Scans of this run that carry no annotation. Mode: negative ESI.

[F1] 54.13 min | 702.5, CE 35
**70-100%** 267.1
**30-70%** 255.3
**10-30%** 452.3 599.3 634.7 642.8 655.7 679.4 683.0
**0-10%** 256.2 268.2 460.9 539.1 587.2 590.1 632.9 644.5 654.9 656.9 658.1 671.2 678.7 684.9

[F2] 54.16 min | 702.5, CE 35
**70-100%** 267.2
**30-70%** 599.4
**10-30%** 255.2 268.2 452.3 460.9 633.8 634.8 656.8
**0-10%** 480.9 564.2 632.7 642.7 644.6 645.5 655.0 657.6

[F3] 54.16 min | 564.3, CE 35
**70-100%** 504.1
**10-30%** 505.1

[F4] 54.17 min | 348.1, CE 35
**70-100%** 207.0 304.0
**10-30%** 208.0 290.8 305.0

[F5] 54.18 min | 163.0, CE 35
**70-100%** 163.0
**10-30%** 119.0 124.8 126.9
**0-10%** 117.0 121.9 126.0 136.0

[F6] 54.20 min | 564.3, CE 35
**70-100%** 504.2
**10-30%** 505.2

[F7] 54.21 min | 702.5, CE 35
**70-100%** 267.2
**30-70%** 255.3
**10-30%** 268.3 599.4
**0-10%** 256.2 452.2 564.2 619.2 633.9 634.8 642.9 643.7 644.8 654.1 656.5 682.8 684.3

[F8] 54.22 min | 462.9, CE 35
**70-100%** 404.8
**10-30%** 403.9 405.8
**0-10%** 163.0 219.0 221.0 267.2 394.8

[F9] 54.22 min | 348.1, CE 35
**70-100%** 206.9 304.0
**10-30%** 208.0 290.9 305.0
**0-10%** 292.9

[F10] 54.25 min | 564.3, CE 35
**70-100%** 504.2
**10-30%** 505.2

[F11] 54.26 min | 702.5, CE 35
**70-100%** 267.3
**30-70%** 599.4
**10-30%** 255.2 268.3 452.2
**0-10%** 256.1 460.8 464.4 527.1 633.8 635.7 644.7 654.9 655.6 659.1

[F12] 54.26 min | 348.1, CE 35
**70-100%** 206.9 304.1
**10-30%** 208.0 290.9 305.0
**0-10%** 293.0

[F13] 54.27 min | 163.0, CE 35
**70-100%** 162.9
**10-30%** 124.9 127.0
**0-10%** 89.1 103.9 122.0 125.9 130.0 148.1

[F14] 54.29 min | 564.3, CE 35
**70-100%** 504.2
**10-30%** 505.3

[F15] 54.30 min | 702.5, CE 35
**70-100%** 267.2
**10-30%** 255.3 256.2 268.1 452.2 599.3 633.8 642.7 654.8
**0-10%** 460.6 632.9 634.8 644.9 657.1 658.1 659.4 683.4

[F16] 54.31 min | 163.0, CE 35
**70-100%** 162.8
**10-30%** 125.0
**0-10%** 89.1 118.9 122.2 125.9 126.9 131.9 134.3 135.1 144.9

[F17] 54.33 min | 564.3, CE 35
**70-100%** 504.2
**10-30%** 505.2

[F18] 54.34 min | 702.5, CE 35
**70-100%** 267.1
**30-70%** 255.2
**10-30%** 268.2 452.3 599.3
**0-10%** 460.9 632.7 634.2 642.7 644.8 654.7 656.0 657.0 659.1 678.9

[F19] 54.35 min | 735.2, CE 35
**70-100%** 451.1
**30-70%** 463.0
**10-30%** 452.2
**0-10%** 464.1 655.1 717.1

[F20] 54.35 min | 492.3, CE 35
**70-100%** 295.1
**10-30%** 296.2
**0-10%** 214.1 422.8 445.0

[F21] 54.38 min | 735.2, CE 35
**70-100%** 451.0
**30-70%** 463.1
**10-30%** 452.1
**0-10%** 464.1 527.0 717.1

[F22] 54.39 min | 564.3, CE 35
**70-100%** 504.2
**10-30%** 505.3
**0-10%** 494.8

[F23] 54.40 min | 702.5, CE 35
**70-100%** 267.2
**30-70%** 255.3
**10-30%** 268.3 452.3 599.3 655.1 657.2
**0-10%** 460.8 637.2 642.7 644.8 656.0 682.8

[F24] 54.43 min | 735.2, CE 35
**70-100%** 451.1
**30-70%** 463.1
**10-30%** 273.0 452.1
**0-10%** 464.1 527.3 637.4 717.0

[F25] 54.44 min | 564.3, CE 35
**70-100%** 504.2
**10-30%** 505.2

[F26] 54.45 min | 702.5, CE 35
**70-100%** 267.2
**30-70%** 255.2
**10-30%** 268.2 452.1 599.4 642.8
**0-10%** 256.2 581.1 584.6 634.7 645.0 654.1 655.0 656.5 657.6 683.5

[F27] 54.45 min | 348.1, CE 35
**70-100%** 207.0 304.0
**10-30%** 208.0 290.8 305.0

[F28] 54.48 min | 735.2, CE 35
**70-100%** 451.2
**30-70%** 463.1
**10-30%** 452.2
**0-10%** 273.1 464.1 655.9 717.1

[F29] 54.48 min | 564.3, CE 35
**70-100%** 504.2
**10-30%** 505.2

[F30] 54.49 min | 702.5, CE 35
**70-100%** 267.2
**10-30%** 255.3 268.2 452.2 599.3 642.7 656.8
**0-10%** 453.2 460.6 633.7 654.8 657.8 683.1 684.9

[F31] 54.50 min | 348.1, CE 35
**70-100%** 207.0 304.0
**10-30%** 208.0 290.8 305.0

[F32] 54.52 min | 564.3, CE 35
**70-100%** 504.2
**10-30%** 505.2

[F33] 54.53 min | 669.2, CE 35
**70-100%** 447.0
**30-70%** 262.0 464.9 622.5 623.2
**10-30%** 448.1 466.0 505.0 600.9 621.5 624.1 626.2 649.8 650.9 651.5
**0-10%** 361.9 404.5 405.3 469.1 471.3 499.4 533.2 589.1 625.0 627.3 633.3 634.1 637.3

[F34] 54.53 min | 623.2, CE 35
**70-100%** 460.1
**10-30%** 297.0 461.1 486.1

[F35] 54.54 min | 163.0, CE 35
**70-100%** 162.9
**10-30%** 119.0 125.0 126.9
**0-10%** 115.0 126.0

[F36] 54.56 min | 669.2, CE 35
**70-100%** 623.1
**30-70%** 262.2 447.0 465.0
**10-30%** 405.2 448.1 569.1 621.4 622.5 624.1 626.2 649.1 650.2 651.4
**0-10%** 263.0 304.0 356.9 370.1 425.2 466.1 467.0 519.3 545.9 599.7 600.5 616.4 624.9 625.5

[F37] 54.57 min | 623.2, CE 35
**70-100%** 460.1
**10-30%** 297.1 461.2 486.1
**0-10%** 487.0

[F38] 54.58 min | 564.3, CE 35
**70-100%** 504.2
**10-30%** 505.3

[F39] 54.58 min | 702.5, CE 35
**70-100%** 267.2
**10-30%** 255.3 268.1 452.2 599.5 642.9 655.2
**0-10%** 256.2 460.9 634.6 642.0 654.4 657.0 658.7 684.5

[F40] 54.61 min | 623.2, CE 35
**70-100%** 460.1
**10-30%** 297.1 461.2 486.1
**0-10%** 487.1

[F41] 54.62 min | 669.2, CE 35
**70-100%** 447.0 623.2
**30-70%** 262.0 622.3
**10-30%** 621.3 624.5 626.3 634.6
**0-10%** 270.8 272.1 289.1 321.8 399.3 405.1 424.3 429.1 445.4 465.2 466.9 532.4 591.2 607.0 607.8 609.4 610.6 625.2 633.2 649.1

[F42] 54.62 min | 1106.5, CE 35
**70-100%** 1060.3

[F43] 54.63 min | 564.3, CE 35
**70-100%** 504.2
**10-30%** 505.3

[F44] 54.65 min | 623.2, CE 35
**70-100%** 460.1
**10-30%** 297.1 461.2 486.1
**0-10%** 487.1

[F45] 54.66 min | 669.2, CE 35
**70-100%** 623.1
**30-70%** 262.2
**10-30%** 447.1 465.1 599.8 621.1 622.1 624.0 651.2
**0-10%** 201.9 276.9 304.1 362.2 439.5 466.3 532.1 578.0 587.3 600.8 603.3 626.2 633.3 635.3 649.0 650.4

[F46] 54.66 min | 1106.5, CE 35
**70-100%** 1060.3

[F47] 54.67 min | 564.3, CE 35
**70-100%** 504.2
**10-30%** 505.3

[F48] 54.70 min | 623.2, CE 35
**70-100%** 460.0
**10-30%** 297.1 461.0 486.1

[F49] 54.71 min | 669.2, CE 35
**70-100%** 447.1 623.2
**30-70%** 262.1
**10-30%** 202.0 304.1 358.3 448.0 452.7 464.8 487.8 505.1 608.2 620.8 622.2 624.2 625.9
**0-10%** 243.9 254.0 262.8 405.1 465.9 506.9 532.7 599.2 600.8 619.2 634.4 649.0

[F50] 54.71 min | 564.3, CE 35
**70-100%** 504.2
**10-30%** 505.2

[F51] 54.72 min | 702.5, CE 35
**70-100%** 267.2
**10-30%** 255.3 268.2 452.2 599.5
**0-10%** 306.1 460.9 634.6 642.8 645.2 655.3 656.2 679.1

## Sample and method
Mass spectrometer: Thermo Scientific LTQ FT
